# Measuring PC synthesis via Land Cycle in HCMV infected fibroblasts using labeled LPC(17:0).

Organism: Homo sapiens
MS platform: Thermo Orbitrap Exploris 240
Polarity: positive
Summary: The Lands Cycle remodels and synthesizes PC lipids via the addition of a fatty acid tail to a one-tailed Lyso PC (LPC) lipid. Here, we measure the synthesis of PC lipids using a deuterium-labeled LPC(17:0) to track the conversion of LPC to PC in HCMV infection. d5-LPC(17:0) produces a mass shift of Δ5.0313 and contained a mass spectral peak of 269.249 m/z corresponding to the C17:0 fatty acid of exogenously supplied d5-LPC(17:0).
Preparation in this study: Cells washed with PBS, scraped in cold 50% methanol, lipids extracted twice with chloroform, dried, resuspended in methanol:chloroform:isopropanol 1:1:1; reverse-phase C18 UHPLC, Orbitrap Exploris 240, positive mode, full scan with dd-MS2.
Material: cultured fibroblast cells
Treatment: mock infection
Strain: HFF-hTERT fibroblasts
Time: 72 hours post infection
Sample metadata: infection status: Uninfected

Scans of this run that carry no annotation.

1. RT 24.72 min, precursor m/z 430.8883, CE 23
```text
- 235.011|40
- 360.028|61
- 361.025|100
```

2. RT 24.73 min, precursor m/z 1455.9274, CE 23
```text
- 256.971|96
- 290.829|84
- 329.139|86
- 478.010|93
- 624.272|91
- 637.921|93
- 888.743|92
- 1386.583|100
```

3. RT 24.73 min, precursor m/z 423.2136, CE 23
```text
- 116.003|7
- 264.178|6
- 404.079|6
- 423.214|100
```

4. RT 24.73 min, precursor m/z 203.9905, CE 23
```text
- 61.369|13
- 62.247|14
- 65.628|12
- 90.170|13
- 116.232|12
- 131.321|14
- 194.563|13
- 203.991|100
```

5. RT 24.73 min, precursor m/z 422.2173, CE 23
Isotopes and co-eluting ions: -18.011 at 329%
```text
- 52.662|85
- 57.726|100
- 152.304|96
- 194.712|82
- 270.737|85
```

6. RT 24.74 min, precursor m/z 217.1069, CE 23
```text
- 67.916|14
- 89.936|12
- 95.902|12
- 103.932|12
- 108.031|12
- 155.070|22
- 217.107|100
```

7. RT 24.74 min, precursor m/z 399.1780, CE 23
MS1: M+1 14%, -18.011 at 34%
```text
- 59.908|3
- 67.021|2
- 196.062|3
- 196.075|2
- 224.775|2
- 308.803|3
- 357.889|3
- 399.178|100
```

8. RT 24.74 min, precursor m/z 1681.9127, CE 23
```text
- 179.148|85
- 236.480|92
- 297.379|92
- 368.475|100
- 525.491|99
- 771.023|85
- 974.119|78
- 998.549|86
- 1085.233|95
- 1210.854|80
```

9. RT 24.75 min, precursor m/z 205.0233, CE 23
```text
- 57.081|12
- 88.978|19
- 115.131|9
- 119.857|10
- 135.023|9
- 201.998|9
- 205.023|100
```

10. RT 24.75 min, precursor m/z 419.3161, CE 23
```text
- 66.962|69
- 90.977|100
- 244.933|57
- 290.814|62
- 380.289|66
```

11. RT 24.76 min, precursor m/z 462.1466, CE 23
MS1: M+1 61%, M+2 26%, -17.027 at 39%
```text
- 99.021|91
- 138.013|90
- 181.024|85
- 257.824|100
- 299.340|97
- 453.284|89
- 460.208|92
```

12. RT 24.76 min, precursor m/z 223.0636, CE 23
```text
- 90.890|10
- 123.098|10
- 223.064|100
```
